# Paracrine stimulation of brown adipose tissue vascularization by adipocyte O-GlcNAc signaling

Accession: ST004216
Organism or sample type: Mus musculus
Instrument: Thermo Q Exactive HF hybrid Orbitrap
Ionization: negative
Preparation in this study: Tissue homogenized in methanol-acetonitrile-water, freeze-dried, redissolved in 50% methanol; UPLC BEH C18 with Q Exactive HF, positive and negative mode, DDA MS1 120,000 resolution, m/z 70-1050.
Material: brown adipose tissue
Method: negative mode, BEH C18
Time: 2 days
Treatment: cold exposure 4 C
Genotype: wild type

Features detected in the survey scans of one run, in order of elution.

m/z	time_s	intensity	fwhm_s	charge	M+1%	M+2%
146.9614	7	6.1e4	8	-	-	-
122.0248	8	1.2e5	9	-	-	-
101.0244	9	8.8e4	4	-	-	-
130.0874	9	7.6e4	3	-	-	-
179.0561	9	1.4e4	15	-	-	-
112.9857	10	7.4e4	9	-	-	-
116.0717	10	5.2e4	12	-	-	-
122.0248	13	1.1e5	5	-	-	-
101.0244	17	8.5e4	6	-	-	-
112.9857	18	7.2e4	15	-	-	-
145.0507	18	1.4e4	9	-	-	-
146.9614	21	5.9e4	3	-	-	-
122.0248	24	1.1e5	8	-	-	-
105.0193	24	4.7e4	11	-	-	-
179.0561	24	1.3e4	14	-	-	-
122.0248	25	1.0e5	5	-	-	-
130.9923	29	8.6e4	6	-	-	-
161.0457	29	7.5e4	8	-	-	-
161.0456	30	7.9e4	3	-	-	-
146.9614	30	5.8e4	6	-	-	-
122.0248	31	1.1e5	3	-	-	-
172.9580	33	1.7e4	4	-	-	-
422.0872	33	1.6e4	2	-	-	-
587.0973	33	1.3e4	2	-	-	-
217.0160	34	7.7e4	2	-	-	-
85.0293	34	3.4e4	2	-	-	-
264.9516	34	3.0e4	2	-	-	-
497.0647	34	2.7e4	2	-	-	-
579.0271	34	1.5e5	3	1	17	-
399.0096	34	7.8e4	4	-	-	-
303.0831	34	6.7e4	5	-	-	-
401.0506	34	4.9e4	3	-	-	-
84.7486	34	3.9e4	3	-	-	-
383.0148	34	2.4e4	3	-	-	-
285.0725	34	2.2e4	3	-	-	-
344.0388	34	1.6e4	3	-	-	-
289.0674	34	1.6e4	2	-	-	-
184.9857	35	1.6e5	4	-	-	-
168.9813	35	5.2e4	3	-	-	-
266.9577	35	4.6e4	2	-	-	-
247.0568	35	4.1e4	2	-	-	-
250.0024	35	2.2e4	4	-	-	-
195.9919	36	2.4e5	4	-	-	-
116.9829	36	1.6e5	3	-	-	-
387.0001	36	1.6e5	2	-	-	-
326.9793	36	1.3e5	2	-	-	-
316.0435	36	1.1e5	3	-	-	-
97.9594	36	8.6e4	2	-	-	-
293.9922	36	6.8e4	4	-	-	-
330.0594	36	6.8e4	3	-	-	-
393.0435	36	6.7e4	2	-	-	-
451.0488	36	6.2e4	3	-	-	-
286.0330	36	6.2e4	2	-	-	-
191.0285	36	6.1e4	4	-	-	-
166.9751	36	3.9e4	2	-	-	-
213.0039	36	2.9e5	3	-	-	-
489.0408	36	2.4e5	3	-	-	-
549.0613	36	2.0e5	2	-	-	-
271.9994	36	9.4e4	4	-	-	-
629.1357	36	7.9e4	3	-	-	-
204.9988	36	7.7e4	3	-	-	-
169.0143	36	7.2e4	5	-	-	-
207.0145	36	6.6e4	3	-	-	-
296.9821	36	6.2e4	3	-	-	-
456.0671	36	4.7e4	3	-	-	-
338.9791	36	3.7e4	3	-	-	-
565.0477	37	3.1e5	3	-	-	-
196.9506	37	3.0e5	2	-	-	-
230.0068	37	2.9e5	3	-	-	-
178.9402	37	2.3e5	2	-	-	-
203.0671	37	2.2e5	4	-	-	-
398.0256	37	2.0e5	3	-	-	-
201.0168	37	1.9e5	3	-	-	-
368.0516	37	1.8e5	2	-	-	-
319.0432	37	1.8e5	3	-	-	-
268.9828	37	1.5e5	3	-	-	-
224.0232	37	1.5e5	4	-	-	-
371.0147	37	1.5e5	3	-	-	-
144.0667	37	1.5e5	2	-	-	-
114.0197	37	1.5e5	4	-	-	-
333.5167	37	1.4e5	3	-	-	-
118.9986	37	1.4e5	3	-	-	-
454.9752	37	1.3e5	2	-	-	-
668.0416	37	1.2e5	2	-	-	-
112.9372	37	1.1e5	4	-	-	-
209.0301	37	1.1e5	3	-	-	-
170.0458	37	1.1e5	3	-	-	-
186.9649	37	1.0e5	3	-	-	-
533.0668	37	9.7e4	2	-	-	-
138.9802	37	9.2e4	4	-	-	-
230.9908	37	8.6e4	2	-	-	-
502.0890	37	8.4e4	2	-	-	-
262.0021	37	8.4e4	2	-	-	-
189.0516	37	7.4e4	4	-	-	-
266.9670	37	6.5e4	2	-	-	-
261.0724	37	5.8e4	5	-	-	-
137.0243	37	5.2e4	3	-	-	-
155.0350	37	5.1e4	3	-	-	-
175.0134	37	3.8e4	2	-	-	-
197.8078	37	2.8e5	2	-	-	-
306.0762	37	2.2e5	2	-	-	-
306.0511	37	2.0e5	2	-	-	-
79.9569	37	2.0e5	3	-	-	-
117.0194	37	1.9e5	5	-	-	-
208.9619	37	1.8e5	2	-	-	-
265.9971	37	1.7e5	3	-	-	-
263.0168	37	1.5e5	2	-	-	-
280.0129	37	1.4e5	3	-	-	-
243.0272	37	1.4e5	3	-	-	-
308.9779	37	1.3e5	2	-	-	-
103.0036	37	1.2e5	4	-	-	-
402.9946	37	1.2e5	2	-	-	-
72.9930	37	1.1e5	4	-	-	-
182.0128	37	1.0e5	3	-	-	-
233.0775	37	1.0e5	3	-	-	-
219.9778	37	9.9e4	2	-	-	-
239.0342	37	9.4e4	2	-	-	-
162.0408	37	9.0e4	3	-	-	-
228.0275	37	8.6e4	2	-	-	-
80.9632	37	8.4e4	2	-	-	-
260.0883	37	7.7e4	3	-	-	-
294.0829	37	7.3e4	3	-	-	-
388.0647	37	6.7e4	5	-	-	-
187.0248	37	6.6e4	3	-	-	-
406.0753	37	6.5e4	3	-	-	-
183.0298	37	4.7e4	3	-	-	-
141.0194	37	4.6e4	7	-	-	-
329.0148	37	4.4e4	2	-	-	-
444.9753	38	3.1e5	2	-	-	-
354.0263	38	3.0e5	3	-	-	-
303.0321	38	2.9e5	2	-	-	-
195.8107	38	2.4e5	2	-	-	-
145.0143	38	2.3e5	4	-	-	-
223.9799	38	2.1e5	2	-	-	-
523.0753	38	1.8e5	2	-	-	-
253.0497	38	1.6e5	3	-	-	-
272.0442	38	1.5e5	2	-	-	-
343.0198	38	1.4e5	2	-	-	-
339.0736	38	1.4e5	2	-	-	-
505.0721	38	1.4e5	2	-	-	-
302.0643	38	1.3e5	3	-	-	-
220.0323	38	1.3e5	2	-	-	-
316.0798	38	1.3e5	4	-	-	-
533.1048	38	1.1e5	3	-	-	-
365.0531	38	1.0e5	3	-	-	-
395.0635	38	9.1e4	2	-	-	-
160.8421	38	8.8e4	3	-	-	-
136.8917	38	7.1e4	2	-	-	-
223.9880	38	6.7e4	3	-	-	-
154.9987	38	6.4e4	6	-	-	-
479.0861	38	2.7e5	2	-	-	-
432.0877	38	2.5e5	2	-	-	-
447.0586	38	2.4e5	2	-	-	-
106.9808	38	2.3e5	3	-	-	-
123.6268	38	2.2e5	3	-	-	-
124.3898	38	2.2e5	3	-	-	-
94.9808	38	1.7e5	3	-	-	-
298.0234	38	1.4e5	3	-	-	-
425.0629	38	1.4e5	2	-	-	-
291.0829	38	1.3e5	3	-	-	-
449.1076	38	1.3e5	2	-	-	-
140.9863	38	1.2e5	3	-	-	-
200.0562	38	1.1e5	4	-	-	-
80.9168	38	9.2e4	2	-	-	-
290.0878	38	8.5e4	4	-	-	-
163.0248	38	7.3e4	5	-	-	-
302.9852	38	5.2e4	5	-	-	-
506.1240	39	2.4e5	2	-	-	-
300.0392	39	2.3e5	3	-	-	-
181.0289	39	2.2e5	3	-	-	-
343.9946	39	1.9e5	2	-	-	-
243.0384	39	1.4e5	2	-	-	-
113.0357	39	1.2e5	2	-	-	-
604.1014	39	9.2e4	3	-	-	-
161.0092	39	9.0e4	4	-	-	-
272.9995	39	3.0e5	3	-	-	-
198.0715	39	2.7e5	2	-	-	-
154.9283	39	2.6e5	2	-	-	-
346.1270	39	2.4e5	2	-	-	-
376.1012	39	2.4e5	2	-	-	-
375.1534	39	2.0e5	2	-	-	-
94.9250	39	1.5e5	2	-	-	-
236.0773	39	1.3e5	4	-	-	-
254.0336	39	1.2e5	2	-	-	-
109.0407	39	7.2e4	4	-	-	-
73.0294	39	7.1e4	5	-	-	-
280.1034	40	3.0e5	2	-	-	-
298.0694	40	3.0e5	2	-	-	-
259.9397	40	3.0e5	2	-	-	-
251.0316	40	2.5e5	3	-	-	-
92.9280	40	2.4e5	2	-	-	-
143.0351	40	2.1e5	4	-	-	-
307.1143	40	2.0e5	2	-	-	-
99.0087	40	1.9e5	4	-	-	-
250.0928	40	1.2e5	2	-	-	-
272.0537	40	1.1e5	4	-	-	-
175.0725	40	1.1e5	2	-	-	-
162.0772	40	1.1e5	2	-	-	-
113.0244	40	2.9e5	4	-	-	-
265.0472	40	2.6e5	2	-	-	-
